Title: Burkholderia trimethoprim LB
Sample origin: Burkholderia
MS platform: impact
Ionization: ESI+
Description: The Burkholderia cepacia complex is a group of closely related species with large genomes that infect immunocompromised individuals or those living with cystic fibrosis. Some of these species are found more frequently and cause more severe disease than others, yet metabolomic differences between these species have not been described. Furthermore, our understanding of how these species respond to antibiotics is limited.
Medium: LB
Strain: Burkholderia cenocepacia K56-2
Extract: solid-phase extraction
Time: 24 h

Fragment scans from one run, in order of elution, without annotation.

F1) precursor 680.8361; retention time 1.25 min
mz,intensity
210.0799,118
217.1187,240
235.1185,61
244.1299,88
266.1253,120
314.1714,718
315.1739,115
363.1786,139
419.7210,59
576.3024,999
576.8030,623
577.3058,208
678.3208,93
679.3273,68

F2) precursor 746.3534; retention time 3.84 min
mz,intensity
70.0650,232
129.1026,100
147.1129,119
217.1342,653
218.1377,76
226.1552,165
244.1296,197
244.1660,999
245.1294,93
245.1691,115
259.0751,204
292.1304,93
682.3590,81
746.3560,971

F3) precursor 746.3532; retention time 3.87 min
mz,intensity
70.0651,248
129.1029,102
147.1130,127
217.1341,543
226.1557,167
233.0957,79
244.1299,205
244.1659,999
245.1295,116
245.1690,87
259.0753,122
261.0907,127
292.1293,66
746.3564,623

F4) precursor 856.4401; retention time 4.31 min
mz,intensity
155.0816,117
186.1237,156
214.1193,89
247.1296,56
256.1302,65
284.1244,999
285.1279,122
369.2139,268
397.2085,549
398.2119,104
468.2834,61
496.2774,127
643.3322,135
856.4417,901

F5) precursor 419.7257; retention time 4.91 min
mz,intensity
70.0649,471
127.0867,49
133.0611,50
155.0815,252
183.1493,120
213.0872,97
217.1337,168
230.1135,999
231.1165,102
240.1710,39
245.1290,101
252.1342,43
337.2238,75
365.2186,151

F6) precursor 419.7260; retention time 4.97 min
mz,intensity
70.0649,439
127.0866,44
133.0607,44
155.0815,242
183.1492,122
213.0871,89
217.1336,160
230.1136,999
231.1166,107
240.1708,38
245.1285,100
252.1346,49
337.2237,88
365.2187,163

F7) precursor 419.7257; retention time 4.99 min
mz,intensity
70.0650,454
127.0866,48
133.0608,49
155.0815,250
183.1493,123
213.0871,89
217.1337,160
230.1135,999
231.1166,108
240.1712,39
245.1285,108
252.1344,47
337.2236,86
365.2186,155

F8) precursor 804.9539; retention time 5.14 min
mz,intensity
127.0866,37
155.0815,138
228.1342,31
229.1549,972
230.1582,123
302.1502,92
308.1972,48
376.2239,71
409.2461,33
527.2838,46
530.2982,999
531.3014,288
532.3027,56
638.3522,48

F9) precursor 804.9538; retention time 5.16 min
mz,intensity
70.0653,27
127.0863,34
155.0813,124
229.1549,999
230.1582,135
302.1508,99
308.1987,53
376.2234,71
399.2023,28
527.2830,30
530.2984,993
531.3013,306
532.3031,62
638.3519,45

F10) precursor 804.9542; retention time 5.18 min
mz,intensity
120.0810,29
127.0865,34
155.0816,137
229.1549,999
230.1584,123
302.1504,87
308.1977,46
376.2234,70
399.2042,32
409.2433,32
530.2978,993
531.3011,302
532.3041,57
638.3530,40

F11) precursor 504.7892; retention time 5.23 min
mz,intensity
70.0650,249
72.0815,64
86.0964,42
101.0720,49
133.0609,54
197.1290,41
213.0872,79
226.1191,147
229.1561,152
230.1139,999
231.1173,145
339.2028,64
468.2471,50
504.7924,44

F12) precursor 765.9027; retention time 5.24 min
mz,intensity
155.0815,162
229.1547,999
230.1143,66
230.1583,126
244.1295,333
245.1323,65
302.1507,90
337.2243,82
365.2195,98
376.2239,62
440.2517,65
530.2981,823
531.3011,261
594.3260,72

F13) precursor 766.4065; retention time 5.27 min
mz,intensity
155.0818,153
229.1549,999
230.1136,67
230.1582,131
244.1296,176
245.1303,46
302.1507,89
337.2241,78
365.2186,99
376.2242,66
530.2984,881
531.3020,283
532.3045,58
594.3264,84

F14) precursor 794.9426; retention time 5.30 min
mz,intensity
70.0650,21
120.0811,22
127.0866,31
155.0817,124
229.1549,999
230.1583,124
274.1551,24
302.1507,93
303.1533,20
376.2240,75
399.2037,29
530.2978,686
531.3008,203
532.3036,39

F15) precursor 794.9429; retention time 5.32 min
mz,intensity
70.0652,24
120.0807,20
127.0871,31
155.0815,120
229.1547,999
230.1580,124
274.1552,24
302.1505,93
303.1533,20
376.2236,66
399.2019,28
530.2980,695
531.3015,203
532.3041,36

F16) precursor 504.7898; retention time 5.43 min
mz,intensity
70.0652,216
72.0807,41
101.0711,41
133.0609,44
197.1290,41
213.0872,82
226.1193,140
229.1552,36
230.1141,999
231.1168,115
325.1880,46
339.2038,50
468.2477,49
504.7903,47

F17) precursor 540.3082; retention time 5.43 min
mz,intensity
70.0652,209
86.0970,145
155.1187,57
169.1339,54
200.1399,360
211.1448,57
215.1397,999
216.1426,110
228.1351,184
229.1558,58
308.1974,69
316.1875,72
427.2520,80
540.3066,61

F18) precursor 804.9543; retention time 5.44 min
mz,intensity
70.0655,36
127.0863,46
155.0818,143
229.1550,999
230.1577,109
261.1252,34
302.1510,96
308.1969,46
376.1870,36
376.2253,56
530.2977,793
531.3018,242
532.3058,49
638.3535,36

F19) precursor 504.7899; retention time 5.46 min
mz,intensity
70.0650,204
72.0807,39
101.0709,45
133.0609,42
197.1290,46
198.1247,35
213.0871,85
226.1193,138
230.1137,999
231.1166,110
325.1879,36
339.2042,56
468.2467,50
504.7908,45

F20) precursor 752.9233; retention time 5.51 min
mz,intensity
70.0649,223
215.1393,710
217.1331,155
226.1187,164
227.1030,305
229.1544,167
245.1292,145
340.1628,220
344.1824,999
588.3032,154
653.3629,424
654.3649,145
751.3691,243
752.9228,418

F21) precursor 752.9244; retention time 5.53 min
mz,intensity
70.0649,205
215.1395,721
217.1345,200
227.1025,247
229.1545,154
245.1292,176
340.1629,206
344.1831,999
453.2470,143
588.3044,147
653.3618,446
654.3657,140
751.3754,195
752.9243,383

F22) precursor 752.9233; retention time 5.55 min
mz,intensity
70.0654,200
215.1394,828
217.1336,201
226.1197,160
227.1035,225
229.1552,134
340.1614,253
344.1821,999
453.2471,199
588.3045,156
653.3622,531
654.3638,207
751.3723,255
752.9218,482

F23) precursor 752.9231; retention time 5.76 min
mz,intensity
70.0650,141
215.1390,999
216.1430,118
226.1187,193
230.1135,90
296.1971,139
316.1863,149
340.1627,339
360.1926,359
453.2460,198
638.3502,80
653.3623,667
654.3666,197
752.9220,487

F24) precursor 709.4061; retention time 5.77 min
mz,intensity
70.0651,103
101.0714,72
215.1396,999
216.1427,127
230.1136,49
316.1888,111
332.1957,44
340.1627,56
453.2468,94
566.3304,270
567.3347,105
700.9004,53
707.3743,50
709.4077,348

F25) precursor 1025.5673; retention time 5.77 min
mz,intensity
197.1288,70
245.1170,75
342.1819,124
344.1829,62
455.2663,149
486.2723,56
554.3344,57
583.3257,290
584.3289,101
682.3939,132
827.4302,190
828.4324,85
1023.4935,52
1025.5680,999

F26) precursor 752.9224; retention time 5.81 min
mz,intensity
70.0651,100
215.1393,999
216.1426,122
226.1193,164
296.1974,92
316.1872,148
340.1622,287
360.1918,290
425.2507,77
453.2463,212
638.3503,71
653.3619,658
654.3646,214
752.9223,536

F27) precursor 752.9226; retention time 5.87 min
mz,intensity
70.0651,102
215.1392,999
216.1427,127
226.1187,171
316.1870,155
340.1621,346
360.1915,96
425.2508,89
453.2460,266
540.2783,71
638.3514,119
653.3621,801
654.3646,272
752.9219,493

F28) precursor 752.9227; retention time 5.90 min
mz,intensity
70.0651,113
215.1392,999
216.1425,117
226.1187,178
316.1870,148
340.1619,350
360.1922,110
425.2518,112
453.2464,284
537.3049,67
638.3521,119
653.3619,729
654.3649,253
752.9226,425

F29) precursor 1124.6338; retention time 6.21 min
mz,intensity
342.1820,95
344.1821,109
454.2310,36
455.2657,104
472.2412,58
583.3245,273
584.3274,87
653.4028,37
781.4603,138
782.4636,66
926.4976,350
927.4994,182
928.5031,45
1124.6344,999

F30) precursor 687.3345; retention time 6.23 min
mz,intensity
70.0649,198
167.0822,67
212.1029,165
217.0821,208
229.1548,999
230.1581,133
288.1198,108
309.1462,58
440.2508,298
441.2538,66
534.2202,95
619.2727,62
678.8229,50
687.3330,542

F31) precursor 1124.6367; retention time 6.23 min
mz,intensity
342.1814,107
344.1824,103
455.2657,109
472.2410,54
472.2915,39
583.3244,275
584.3271,82
653.4026,33
781.4599,130
782.4649,59
926.4969,338
927.5007,158
928.5030,49
1124.6337,999

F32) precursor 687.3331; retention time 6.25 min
mz,intensity
70.0651,182
167.0816,56
212.1031,159
217.0820,203
229.1547,999
230.1578,130
288.1190,107
309.1459,49
440.2504,285
441.2537,69
534.2217,100
619.2715,49
678.8245,50
687.3328,508

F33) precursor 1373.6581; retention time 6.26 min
mz,intensity
229.1543,9
440.2514,132
441.2545,28
553.3356,17
554.3347,7
755.3928,8
790.4095,13
916.4016,12
934.4153,86
935.4176,48
1025.5703,23
1026.5712,11
1145.5050,14
1373.6580,999

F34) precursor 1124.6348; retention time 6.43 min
mz,intensity
342.1811,89
344.1820,106
455.2661,107
472.2407,63
472.2917,39
583.3243,315
584.3261,92
653.4026,38
781.4606,150
782.4637,72
926.4976,359
927.5011,183
928.5031,46
1124.6350,999

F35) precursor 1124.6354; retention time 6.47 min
mz,intensity
342.1815,97
344.1822,108
454.2297,40
455.2652,125
472.2400,56
472.2910,40
583.3242,317
584.3277,100
781.4611,145
782.4631,68
926.4968,362
927.5002,180
928.5037,50
1124.6344,999

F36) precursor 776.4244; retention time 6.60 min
mz,intensity
70.0648,117
197.1285,80
229.1545,112
230.1130,168
245.1133,999
246.1158,116
296.1954,79
331.1609,102
530.2972,70
583.3225,108
725.4177,330
726.4200,124
774.4211,133
776.4240,349

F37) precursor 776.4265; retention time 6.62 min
mz,intensity
70.0650,135
197.1280,69
229.1548,150
230.1134,133
245.1133,999
246.1160,152
296.1961,93
331.1621,122
530.2991,74
583.3248,125
725.4189,351
726.4218,102
774.4167,162
776.4232,570

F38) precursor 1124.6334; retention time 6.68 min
mz,intensity
342.1810,82
344.1819,104
454.2292,44
455.2643,104
472.2396,54
583.3240,290
584.3276,82
653.4009,37
781.4598,146
782.4628,64
926.4961,328
927.4980,177
928.5029,40
1124.6344,999

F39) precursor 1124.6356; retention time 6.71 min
mz,intensity
342.1815,92
344.1815,111
454.2292,36
455.2654,110
472.2398,54
583.3235,245
584.3273,85
653.4016,35
781.4595,143
782.4637,54
926.4980,325
927.4998,181
928.5030,46
1124.6340,999

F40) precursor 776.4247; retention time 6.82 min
mz,intensity
70.0651,103
229.1550,65
230.1139,150
245.1134,999
246.1160,116
296.1970,102
331.1622,97
365.2193,64
530.2986,104
583.3241,134
725.4180,262
726.4207,95
774.4175,132
776.4227,327

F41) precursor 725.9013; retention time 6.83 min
mz,intensity
70.0648,131
197.1281,73
229.1544,72
230.1136,66
244.1291,66
245.1133,999
246.1162,124
296.1964,82
455.2619,51
525.3014,63
583.3226,91
624.3706,285
625.3730,91
725.8996,257

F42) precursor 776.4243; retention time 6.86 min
mz,intensity
70.0649,83
230.1136,125
245.1130,999
246.1162,110
296.1971,99
331.1611,88
342.1809,56
455.2638,60
530.2973,82
583.3240,134
725.4186,292
726.4222,115
774.4181,99
776.4240,314

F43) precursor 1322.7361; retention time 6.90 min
mz,intensity
376.1866,18
397.2440,57
455.2630,25
496.3125,100
497.3135,31
583.3232,55
584.3288,21
593.3640,17
827.4285,236
828.4323,113
829.4327,32
1078.6287,58
1079.6343,30
1322.7329,999

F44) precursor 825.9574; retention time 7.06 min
mz,intensity
70.0652,102
197.1273,95
199.1070,131
227.1022,277
230.1136,201
296.1961,160
331.1616,182
344.1814,999
345.1838,145
395.2666,83
583.3237,202
725.4186,479
726.4219,189
825.9567,899

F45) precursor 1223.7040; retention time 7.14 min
mz,intensity
342.1803,76
344.1820,66
455.2656,77
472.2404,63
583.3234,167
584.3250,48
682.3946,27
752.4668,37
880.5299,133
881.5292,54
926.4971,281
927.4972,138
928.5007,40
1223.7007,999

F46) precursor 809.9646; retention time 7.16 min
mz,intensity
70.0649,33
200.1395,41
215.1396,52
228.1348,24
229.1539,28
245.1238,24
263.1387,188
301.2485,68
326.2064,24
360.1917,999
361.1951,208
362.1977,33
459.2598,36
809.9630,208

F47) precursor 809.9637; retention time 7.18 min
mz,intensity
70.0649,26
197.1278,20
200.1391,47
215.1387,39
228.1341,25
263.1387,178
264.1429,27
301.2483,50
360.1915,999
361.1945,219
362.1968,28
459.2585,34
638.3510,30
809.9623,209

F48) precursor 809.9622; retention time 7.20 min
mz,intensity
70.0647,26
195.1116,16
197.1266,17
200.1391,39
215.1392,25
228.1346,23
263.1385,205
264.1413,32
360.1912,999
361.1948,224
362.1969,30
459.2605,39
638.3489,20
809.9619,188

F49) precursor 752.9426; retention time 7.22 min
mz,intensity
70.0648,73
72.0806,36
126.0544,29
211.1437,34
229.1549,68
230.1147,27
263.1388,269
264.1433,32
360.1914,999
361.1947,205
362.1975,30
459.2592,46
751.4235,39
752.9418,188

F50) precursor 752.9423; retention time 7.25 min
mz,intensity
70.0649,61
72.0804,24
126.0541,23
195.1117,23
211.1424,27
229.1543,42
230.1136,39
263.1380,270
264.1428,47
360.1912,999
361.1948,189
362.1977,27
459.2589,43
752.9407,164

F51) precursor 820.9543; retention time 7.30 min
mz,intensity
200.1390,249
228.1337,89
244.1292,184
245.1139,68
263.1390,167
360.1917,750
361.1940,156
365.2173,81
457.2082,71
707.3889,279
707.8907,171
708.3926,84
793.4224,78
820.9522,999

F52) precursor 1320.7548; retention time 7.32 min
mz,intensity
296.1970,29
395.2648,36
455.2636,20
492.3175,33
583.3229,46
849.5251,28
850.5248,14
926.4958,182
927.4993,84
928.5020,16
977.5788,74
978.5786,41
1025.5630,13
1320.7539,999

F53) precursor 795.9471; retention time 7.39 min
mz,intensity
70.0646,165
183.1490,65
215.1383,999
216.1413,140
229.1542,122
230.1117,104
245.1133,154
302.1519,86
316.1847,102
545.2932,87
739.4125,169
740.4158,54
792.9406,67
795.9460,652

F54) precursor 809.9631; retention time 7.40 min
mz,intensity
70.0646,24
195.1127,17
197.1276,16
200.1390,35
228.1348,21
263.1387,198
264.1422,33
308.1971,21
360.1910,999
361.1945,205
362.1963,28
459.2580,37
638.3507,20
809.9606,143

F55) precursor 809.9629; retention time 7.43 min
mz,intensity
70.0647,27
72.0801,21
195.1121,20
200.1386,30
228.1343,24
263.1385,202
264.1417,35
308.1957,18
360.1911,999
361.1945,208
362.1965,26
459.2593,34
638.3484,19
809.9615,141

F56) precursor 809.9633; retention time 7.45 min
mz,intensity
70.0648,31
72.0805,17
195.1127,17
197.1283,18
200.1384,29
228.1339,27
263.1384,210
264.1411,30
360.1911,999
361.1942,218
362.1967,30
459.2599,39
807.4382,19
809.9609,134

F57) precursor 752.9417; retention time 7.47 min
mz,intensity
70.0648,96
72.0807,39
183.1493,26
195.1123,29
211.1440,30
217.1321,30
229.1548,71
263.1388,286
264.1409,43
360.1913,999
361.1948,201
362.1978,28
459.2594,33
752.9393,178

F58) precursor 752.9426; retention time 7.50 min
mz,intensity
70.0649,56
72.0808,41
183.1495,24
195.1120,25
211.1446,24
229.1545,75
263.1386,259
264.1417,47
308.1951,22
360.1915,999
361.1942,213
362.1982,35
459.2606,43
752.9397,194

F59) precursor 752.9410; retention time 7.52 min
mz,intensity
70.0644,88
72.0802,33
126.0544,33
183.1488,37
211.1436,33
229.1550,84
245.1145,65
263.1392,288
264.1421,48
360.1908,999
361.1941,215
362.1960,30
459.2612,42
752.9370,186

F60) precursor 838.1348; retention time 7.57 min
mz,intensity
70.0649,64
86.0963,39
226.1185,47
229.1541,55
245.1126,999
246.1153,114
340.1615,42
342.1808,77
453.2426,61
455.2632,61
583.3224,110
653.3583,89
827.4279,82
838.1312,503

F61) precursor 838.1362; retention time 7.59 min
mz,intensity
70.0647,65
226.1184,39
229.1536,45
245.1123,999
246.1153,112
340.1615,62
342.1808,65
453.2445,61
455.2645,58
583.3231,95
584.3247,38
653.3580,99
827.4276,69
838.1317,552

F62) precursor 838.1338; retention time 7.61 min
mz,intensity
70.0647,80
226.1187,44
229.1547,55
245.1127,999
246.1158,118
340.1604,64
342.1804,66
453.2442,67
455.2629,60
583.3229,95
584.3259,40
653.3582,120
827.4267,57
838.1309,544

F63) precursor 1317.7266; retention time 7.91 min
mz,intensity
344.1815,150
345.1839,29
472.2372,29
653.3582,83
675.3421,38
926.4930,63
1093.1146,55
1093.6118,60
1217.1653,46
1305.7197,51
1306.2271,86
1306.7301,45
1317.7196,999

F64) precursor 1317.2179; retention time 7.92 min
mz,intensity
344.1808,128
472.2350,21
653.3592,52
654.3622,25
926.4926,48
927.4957,31
1093.6090,26
1217.6617,25
1305.7296,31
1306.2291,86
1306.7311,46
1307.2327,28
1317.2196,999

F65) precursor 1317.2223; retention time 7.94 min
mz,intensity
344.1825,96
653.3608,52
926.4966,38
1104.6030,24
1145.6346,33
1217.1626,33
1217.6644,27
1305.7252,31
1306.2306,63
1306.7291,49
1317.2205,999

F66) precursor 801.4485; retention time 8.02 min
mz,intensity
70.0643,94
229.1545,80
245.1122,67
263.1375,223
344.1815,103
360.1904,999
361.1937,201
362.1973,49
638.3456,63
671.3732,45
696.3967,101
696.9012,84
799.4428,76
801.4465,169

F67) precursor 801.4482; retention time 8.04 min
mz,intensity
70.0650,59
86.0960,40
197.1275,36
229.1539,63
245.1138,61
263.1385,226
344.1837,102
360.1907,999
361.1939,242
671.3708,36
696.3975,93
696.8983,83
798.9401,57
801.4465,201

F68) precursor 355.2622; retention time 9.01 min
mz,intensity
70.0645,134
105.0696,95
107.0853,121
112.0860,81
116.0692,103
119.0850,124
133.1002,85
145.1010,113
147.1162,82
158.0928,122
175.1180,140
199.1466,119
213.1631,100
355.2616,999

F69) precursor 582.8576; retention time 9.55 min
mz,intensity
251.1168,154
252.1222,46
343.1279,468
344.1312,78
376.2581,56
395.2316,999
395.7329,509
396.2337,135
404.2375,404
404.7383,226
405.2407,49
495.2004,48
568.2291,67
582.8561,468

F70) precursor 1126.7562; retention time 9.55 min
mz,intensity
376.2582,999
377.2616,214
378.2648,25
394.2686,21
751.5087,216
752.5117,101
753.5147,25

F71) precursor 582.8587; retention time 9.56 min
mz,intensity
251.1167,120
252.1220,18
343.1270,220
344.1304,38
376.2581,62
395.2312,999
395.7329,496
396.2338,116
396.7352,24
404.2378,418
404.7388,178
405.2392,52
495.2003,27
582.8554,477

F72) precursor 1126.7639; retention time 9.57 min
mz,intensity
376.2584,999
377.2614,203
378.2645,22
394.2672,27
751.5079,236
752.5118,107
753.5145,22

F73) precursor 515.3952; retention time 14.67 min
mz,intensity
95.0854,65
112.0275,275
131.0009,122
223.0487,214
231.1428,390
295.1943,204
313.2047,118
313.2732,51
331.2154,58
350.2574,999
350.7589,410
351.2600,123
387.2412,176
515.3956,368

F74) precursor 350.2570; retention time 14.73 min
mz,intensity
95.0849,93
112.0275,181
131.0010,481
149.0113,59
223.0502,61
231.1431,99
295.1955,291
296.1967,56
313.2057,151
313.2740,70
331.2150,88
350.2564,999

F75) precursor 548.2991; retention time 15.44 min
mz,intensity
83.0485,32
91.0538,33
111.0435,33
119.0849,999
120.0883,73
133.0648,115
135.0807,36
263.1273,76
531.2745,151

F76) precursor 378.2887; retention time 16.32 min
mz,intensity
95.0852,133
112.0279,340
131.0020,359
149.0117,165
223.0489,179
267.2693,123
323.2260,403
324.2289,111
341.2350,280
341.3061,156
359.2482,190
378.2893,999

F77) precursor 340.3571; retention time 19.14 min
mz,intensity
74.0600,41
88.0755,157
102.0915,89
116.1070,44
340.3581,999

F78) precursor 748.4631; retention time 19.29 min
mz,intensity
91.0543,34
111.0446,50
119.0858,999
120.0892,108
129.0546,33
133.0649,71
463.2943,59
597.3669,42
731.4392,179
732.4438,115

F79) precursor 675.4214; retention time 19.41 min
mz,intensity
119.0857,29
675.4240,999

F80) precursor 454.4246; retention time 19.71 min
mz,intensity
83.0857,18
86.0600,185
95.0854,18
366.4102,93
367.4146,26
376.3947,44
382.4064,31
394.4055,999
395.4088,257
396.4161,17
412.4171,42
436.4155,319
437.4196,75
454.4265,61

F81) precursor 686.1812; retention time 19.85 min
mz,intensity
73.0465,373
207.0325,452
223.0638,999
225.0432,403
266.9995,303
281.0514,774
282.0531,218
297.0832,231
299.0620,599
355.0708,684
356.0707,218
371.1019,552
372.1028,215
686.1835,270

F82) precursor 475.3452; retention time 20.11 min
mz,intensity
136.9546,142
150.9697,201
152.9492,84
166.9647,85
193.0170,773
194.0166,143
209.0119,147
211.0283,73
249.0798,282
250.0813,82
265.0757,111
267.0913,155
305.1426,89
475.3460,999

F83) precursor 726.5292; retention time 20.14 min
mz,intensity
119.0857,999
120.0885,118
129.0549,57
133.0659,41
135.0816,47
164.0088,57
681.4733,116
682.4772,67
726.5312,359

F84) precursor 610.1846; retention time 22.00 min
mz,intensity
73.0470,672
147.0665,295
149.0457,299
221.0853,550
239.0956,208
267.0002,447
281.0526,419
285.0108,326
299.0634,272
355.0710,999
356.0718,283
357.0683,150
400.9870,130
610.1858,725
